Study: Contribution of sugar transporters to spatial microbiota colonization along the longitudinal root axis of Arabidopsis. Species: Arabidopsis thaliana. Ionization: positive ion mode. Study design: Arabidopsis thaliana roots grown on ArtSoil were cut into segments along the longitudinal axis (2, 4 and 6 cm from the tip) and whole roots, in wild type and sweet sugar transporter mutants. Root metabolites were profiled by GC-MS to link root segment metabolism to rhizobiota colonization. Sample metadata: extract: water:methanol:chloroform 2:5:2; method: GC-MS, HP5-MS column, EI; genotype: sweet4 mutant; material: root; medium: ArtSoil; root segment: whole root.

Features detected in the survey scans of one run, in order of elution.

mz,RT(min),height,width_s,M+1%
163.0,9.60,4.0e3,2,-
144.0,9.60,3.8e3,2,-
70.0,9.60,3.7e3,2,-
208.0,9.60,3.3e3,2,-
89.0,9.60,3.2e3,2,-
158.0,9.60,3.0e3,2,-
150.0,9.60,2.6e3,2,-
85.0,9.60,2.5e3,2,-
129.0,9.60,2.2e3,2,-
175.0,9.60,2.0e3,2,-
202.1,9.60,2.0e3,2,-
113.0,9.60,2.0e3,2,-
142.0,9.60,1.9e3,1,-
217.1,9.60,5.8e3,2,-
191.0,9.60,5.0e3,2,-
172.0,9.60,4.1e3,2,-
118.0,9.60,3.3e3,2,-
88.0,9.60,3.1e3,2,-
173.1,9.60,2.6e3,2,-
99.0,9.60,2.0e3,2,-
185.0,9.61,2.0e3,2,-
230.1,9.64,4.4e3,2,23
221.0,9.64,3.6e3,2,-
84.0,9.64,2.1e3,2,-
281.0,9.65,2.1e3,2,31
255.0,9.65,2.0e3,1,-
129.1,9.67,4.1e3,2,-
100.0,9.71,2.9e3,2,-
243.1,9.71,2.2e3,2,26
202.0,9.72,2.9e3,2,-
194.0,9.72,2.2e3,1,-
179.0,9.72,1.9e3,2,-
89.0,9.72,1.8e3,2,-
215.1,9.72,2.1e3,1,20
247.1,9.76,3.6e3,2,19
102.0,9.76,2.1e3,3,-
101.0,9.76,3.0e3,2,-
116.0,9.76,3.4e3,2,-
217.0,9.76,2.4e3,2,-
117.0,9.77,1.5e4,2,-
306.1,9.77,6.0e3,2,-
198.0,9.77,5.8e3,1,-
234.1,9.77,4.2e3,2,-
143.0,9.77,4.1e3,2,-
233.1,9.77,4.0e3,1,-
175.0,9.77,2.4e3,2,-
307.1,9.77,2.2e3,2,-
240.1,9.81,4.7e3,2,-
281.0,9.81,2.4e3,2,-
91.0,9.81,3.4e3,3,-
150.0,9.81,2.9e3,2,-
218.1,9.81,2.8e3,2,-
133.0,9.82,1.3e4,2,-
221.1,9.82,9.2e3,2,24
203.1,9.82,9.2e3,2,-
245.1,9.82,8.9e3,2,26
144.1,9.82,7.0e3,2,-
217.1,9.82,6.4e3,2,-
71.0,9.82,6.3e3,2,-
101.0,9.82,6.1e3,2,-
175.0,9.82,2.7e3,1,-
204.0,9.82,2.4e3,2,-
335.1,9.82,4.2e3,1,36
115.0,9.82,3.8e3,2,-
83.0,9.82,2.1e3,2,-
102.0,9.82,1.8e3,2,-
145.1,9.83,1.4e4,2,-
219.1,9.83,2.3e3,2,-
111.1,9.83,5.0e3,1,-
303.1,9.83,1.8e3,2,-
217.1,9.87,3.2e3,4,-
171.0,9.88,3.3e3,3,-
204.1,9.89,6.9e3,2,-
146.1,9.89,4.8e3,2,-
116.1,9.89,3.3e3,2,-
205.0,9.89,2.9e3,2,-
61.0,9.89,2.3e3,2,-
133.0,9.90,1.5e4,2,-
320.1,9.90,1.4e4,2,34
132.0,9.90,1.1e4,2,-
102.0,9.90,9.2e3,2,-
103.0,9.90,6.8e3,2,-
114.1,9.90,6.7e3,2,-
191.1,9.90,6.6e3,2,23
86.0,9.90,5.5e3,2,-
115.0,9.90,5.0e3,2,-
172.1,9.90,4.0e3,2,-
186.1,9.90,3.8e3,2,-
159.1,9.90,3.7e3,2,-
160.0,9.90,3.2e3,1,-
231.1,9.90,2.8e3,2,-
188.0,9.90,2.4e3,2,-
144.0,9.90,2.0e3,2,-
248.1,9.90,2.0e3,2,-
163.0,9.90,1.9e3,2,-
230.1,9.90,6.7e3,2,-
87.0,9.90,6.6e3,2,-
158.0,9.90,3.2e3,2,-
174.0,9.90,3.1e3,2,-
216.1,9.90,2.3e3,2,-
112.0,9.90,2.0e3,2,-
71.1,9.90,1.3e4,2,-
84.0,9.90,4.4e3,2,-
98.0,9.90,2.8e3,2,-
113.1,9.90,2.6e3,2,-
276.1,9.90,2.1e3,2,30
85.1,9.91,9.4e3,2,-
228.1,9.91,5.6e3,2,27
70.0,9.91,4.1e3,2,-
99.1,9.91,3.6e3,2,-
97.1,9.91,3.6e3,2,-
157.1,9.91,2.9e3,2,-
173.0,9.91,2.5e3,2,-
154.1,9.91,2.0e3,2,-
89.0,9.91,4.0e3,2,-
83.0,9.91,3.9e3,2,-
97.0,9.91,3.6e3,2,-
96.0,9.91,1.9e3,2,-
142.0,9.94,3.2e3,2,-
174.0,9.95,3.3e3,2,-
181.1,9.98,3.2e3,2,-
337.1,9.98,3.4e3,2,31
156.1,9.98,3.2e3,2,-
153.0,9.98,2.3e3,2,-
238.0,9.98,2.0e3,2,-
283.1,9.99,7.0e3,2,24
158.0,9.99,3.1e3,2,-
186.0,9.99,2.0e3,1,-
355.1,9.99,8.7e3,2,-
267.0,9.99,8.6e3,2,29
191.0,9.99,4.8e3,2,-
261.1,9.99,4.2e3,2,24
356.1,9.99,3.5e3,2,-
357.0,9.99,2.5e3,1,35
205.0,9.99,1.9e3,2,-
281.0,9.99,1.5e4,2,32
443.2,9.99,4.2e3,2,-
444.1,9.99,2.3e3,1,-
239.1,10.00,5.8e3,2,23
254.1,10.00,3.8e3,2,-
146.1,10.01,4.1e3,1,-
305.1,10.01,2.5e3,2,24
72.1,10.03,1.1e4,2,-
114.1,10.03,7.3e3,2,-
128.1,10.03,5.3e3,2,-
143.1,10.03,5.0e3,2,-
95.0,10.03,2.1e3,2,-
145.1,10.03,1.3e4,2,-
111.1,10.03,5.1e3,2,-
303.1,10.03,2.0e3,1,29
219.1,10.04,2.1e3,2,-
174.0,10.04,2.0e3,2,-
204.0,10.04,2.2e3,4,-
243.1,10.05,2.8e3,2,-
139.0,10.06,2.4e3,2,-
181.1,10.06,2.6e3,2,-
154.1,10.06,3.9e3,2,-
156.1,10.06,1.8e3,2,-
220.1,10.07,1.0e4,2,25
102.0,10.07,2.6e3,2,-
129.1,10.08,6.1e3,2,-
97.0,10.08,3.2e3,2,-
83.0,10.08,1.9e3,2,-
141.1,10.08,4.9e3,2,-
159.0,10.08,3.8e3,2,-
104.0,10.08,2.2e3,2,-
217.0,10.09,2.9e3,2,-
144.1,10.12,2.5e3,2,-
234.1,10.13,9.3e3,2,28
143.0,10.13,2.8e3,2,-
97.0,10.14,2.2e3,2,-
103.0,10.14,6.8e3,2,-
219.1,10.15,3.3e3,2,-
229.0,10.15,2.5e3,2,25
114.1,10.17,5.5e3,2,-
373.1,10.20,1.2e4,2,33
61.0,10.21,2.0e3,3,-
129.0,10.21,2.4e3,4,-
185.1,10.21,1.9e3,2,-
117.0,10.22,9.0e3,2,-
116.1,10.22,8.2e3,2,-
245.0,10.22,4.8e3,2,21
234.0,10.22,2.5e3,1,-
202.0,10.22,1.8e3,1,21
146.0,10.22,2.6e3,2,-
144.0,10.22,2.0e3,2,-
102.0,10.24,3.8e3,2,-
218.1,10.24,4.6e3,1,20
162.0,10.25,2.2e3,2,-
228.0,10.27,3.6e3,2,20
248.1,10.29,1.2e4,2,25
174.1,10.29,1.1e4,2,-
290.1,10.29,3.4e3,2,-
86.0,10.29,3.0e3,2,-
175.1,10.29,2.8e3,1,-
100.0,10.29,2.6e3,7,-
129.0,10.32,2.6e3,2,-
185.1,10.32,2.1e3,2,-
257.0,10.33,2.4e3,2,-
142.0,10.37,3.0e3,2,-
70.0,10.38,2.6e3,2,-
129.1,10.39,2.9e3,2,-
218.1,10.39,1.6e4,2,24
201.1,10.40,2.0e3,1,-
257.0,10.43,3.7e3,2,-
142.1,10.44,4.5e3,2,-
258.1,10.46,2.0e3,2,-
117.0,10.49,1.1e4,2,-
156.0,10.49,2.5e3,2,-
320.1,10.49,3.1e3,2,-
248.1,10.49,2.2e3,2,-
157.0,10.49,2.1e3,2,-
229.1,10.51,6.6e3,1,23
218.1,10.53,2.5e3,2,23
142.0,10.54,3.8e3,2,-
224.1,10.57,1.1e4,2,16
70.0,10.57,3.2e3,2,-
82.0,10.57,2.3e3,2,-
171.0,10.57,2.0e3,2,-
283.1,10.57,6.9e3,1,25
337.1,10.57,3.6e3,2,30
352.1,10.57,3.0e3,2,28
83.1,10.58,1.9e3,2,-
129.0,10.58,7.8e3,2,-
157.1,10.58,4.5e3,2,15
111.0,10.58,1.8e3,2,-
252.0,10.60,5.6e3,1,-
128.0,10.60,3.2e3,2,-
209.0,10.60,3.0e3,2,16
98.0,10.60,2.4e3,2,-
253.0,10.60,1.8e3,5,-
146.1,10.62,3.2e3,2,-
187.1,10.63,2.1e3,2,-
350.1,10.64,9.3e3,1,32
144.0,10.66,2.3e3,2,-
142.0,10.66,2.1e3,2,-
255.1,10.72,7.5e3,2,19
270.0,10.72,2.1e3,2,-
225.0,10.72,1.9e3,1,26
70.1,10.72,5.7e3,2,-
299.0,10.72,4.2e3,2,27
211.0,10.72,3.8e3,2,19
269.0,10.72,3.2e3,2,-
139.0,10.77,3.9e3,2,-
229.1,10.78,3.7e3,2,24
179.0,10.79,1.3e4,2,16
243.0,10.79,3.7e3,1,22
253.0,10.79,7.7e3,2,19
133.0,10.79,6.2e3,2,-
227.0,10.79,4.0e3,2,25
136.0,10.79,3.6e3,2,-
225.0,10.79,3.1e3,2,-
193.0,10.79,2.2e3,2,-
269.0,10.79,2.1e3,1,28
237.0,10.79,2.0e3,1,18
142.0,10.82,6.3e3,2,-
206.0,10.82,5.3e3,2,-
283.1,10.82,3.6e3,2,22
337.1,10.82,2.5e3,2,28
352.1,10.82,2.5e3,2,25
100.0,10.83,3.6e3,2,-
243.0,10.83,2.2e3,1,-
415.1,10.89,6.7e3,2,42
341.0,10.89,4.8e3,2,-
503.1,10.89,4.6e3,2,49
327.9,10.89,2.7e3,2,-
399.0,10.89,2.7e3,2,35
342.0,10.89,2.1e3,2,-
328.9,10.89,1.8e3,2,19
326.9,10.89,7.0e3,2,-
505.1,10.89,1.8e3,2,38
199.0,10.90,1.9e3,4,-
271.0,10.90,7.6e3,1,25
98.0,10.91,3.5e3,2,-
70.0,10.91,2.9e3,3,-
200.0,10.91,1.9e3,2,-
119.0,10.92,2.3e3,3,-
135.0,10.92,3.6e3,3,-
71.0,10.92,3.4e3,3,-
85.0,10.92,2.6e3,3,-
204.0,10.92,2.2e3,2,-
99.0,10.92,2.1e3,3,-
307.1,10.92,1.5e4,2,29
217.0,10.92,1.4e4,2,20
117.0,10.92,1.3e4,2,-
265.1,10.92,1.3e4,2,26
263.1,10.92,1.1e4,2,23
171.0,10.92,1.0e4,2,17
72.1,10.92,8.2e3,2,-
143.0,10.92,7.3e3,2,-
319.1,10.92,6.1e3,2,31
203.0,10.92,3.6e3,2,-
116.0,10.92,3.6e3,2,-
222.0,10.92,1.9e3,2,-
145.0,10.92,1.9e3,2,-
306.1,10.93,7.4e3,2,-
221.1,10.93,6.6e3,2,-
305.1,10.93,4.3e3,2,-
155.0,10.93,2.4e3,2,-
61.0,10.93,2.4e3,3,-
118.0,10.93,2.2e3,2,-
84.0,10.94,2.3e3,4,-
209.0,10.95,2.4e3,2,20
129.0,10.96,4.5e3,4,-
243.1,10.96,3.3e3,1,-
109.0,10.99,2.2e3,2,-
99.1,10.99,4.0e3,4,-
67.0,10.99,2.5e3,6,-
97.1,10.99,4.4e3,4,-
123.1,10.99,2.3e3,2,-
174.1,11.01,1.3e4,4,22
86.0,11.02,2.8e3,3,-
119.0,11.02,2.7e3,2,-
161.0,11.02,7.0e3,2,20
146.1,11.02,3.8e3,3,-
102.0,11.02,2.5e3,2,-
128.0,11.03,1.3e4,2,-
103.0,11.03,9.3e3,2,-
101.0,11.03,7.7e3,2,-
118.0,11.03,5.1e3,2,-
111.0,11.03,4.0e3,2,-
201.1,11.03,3.3e3,2,25
88.0,11.03,3.2e3,2,-
142.0,11.03,2.2e3,2,-
129.0,11.03,3.9e3,2,-
141.0,11.03,2.6e3,2,-
145.0,11.03,2.4e3,2,-
172.0,11.03,2.4e3,2,-
143.0,11.03,2.3e3,2,-
221.0,11.06,3.8e3,2,27
341.0,11.06,1.9e3,1,-
116.0,11.10,3.9e3,2,-
213.1,11.11,1.6e4,2,-
132.0,11.11,7.1e3,2,-
121.1,11.11,5.2e3,2,13
214.1,11.11,4.9e3,2,-
87.0,11.11,4.6e3,2,-
115.0,11.11,3.6e3,4,-
61.0,11.11,3.3e3,2,-
185.0,11.11,3.3e3,2,-
172.0,11.11,2.6e3,2,-
82.1,11.11,2.5e3,2,-
81.0,11.11,2.5e3,2,-
129.0,11.11,1.4e4,2,-
109.1,11.11,1.0e4,2,-
72.1,11.11,8.3e3,2,-
96.1,11.11,8.2e3,2,-
113.1,11.11,7.0e3,2,14
173.1,11.11,5.7e3,2,-
70.0,11.11,5.3e3,2,-
95.1,11.11,5.2e3,2,-
71.0,11.11,4.8e3,2,-
101.0,11.11,3.0e3,3,-
93.0,11.11,2.3e3,3,-
171.1,11.11,2.1e3,2,-
229.1,11.11,9.6e3,2,27
201.1,11.11,5.6e3,2,19
137.0,11.11,2.9e3,2,-
207.9,11.12,2.0e3,2,-
191.1,11.13,5.9e3,2,22
86.0,11.14,2.0e3,2,-
142.1,11.14,4.8e3,2,-
146.1,11.14,3.0e3,4,-
175.1,11.15,3.9e3,2,-
176.0,11.15,1.9e3,1,-
267.1,11.15,4.4e3,2,-
369.1,11.16,2.4e3,2,-
349.1,11.16,2.9e3,2,21
205.0,11.16,2.2e3,2,-
221.0,11.17,3.0e3,2,-
114.0,11.19,3.0e3,3,-
128.0,11.22,1.5e4,2,-
129.0,11.23,5.0e3,6,-
317.1,11.23,3.0e3,2,31
250.1,11.23,2.4e3,2,22
348.1,11.23,4.5e3,2,-
293.1,11.23,4.0e3,3,-
208.0,11.23,2.5e3,2,-
116.0,11.24,4.2e3,2,-
191.0,11.24,3.3e3,2,-
244.1,11.24,5.3e3,2,-
221.0,11.24,4.5e3,2,-
160.0,11.24,3.9e3,2,-
144.0,11.24,3.3e3,2,-
262.1,11.24,2.0e3,2,-
216.1,11.24,1.6e4,2,-
292.1,11.24,1.1e4,2,-
334.1,11.24,1.1e4,2,30
142.0,11.24,8.9e3,2,-
163.1,11.24,8.9e3,2,21
70.0,11.24,7.9e3,2,-
103.0,11.24,7.0e3,6,-
115.1,11.24,7.0e3,2,-
172.1,11.24,6.4e3,2,-
349.1,11.24,6.3e3,2,39
245.0,11.24,5.5e3,2,-
205.1,11.24,4.4e3,2,-
98.0,11.24,3.5e3,4,-
99.0,11.24,2.9e3,4,-
308.1,11.24,2.5e3,2,-
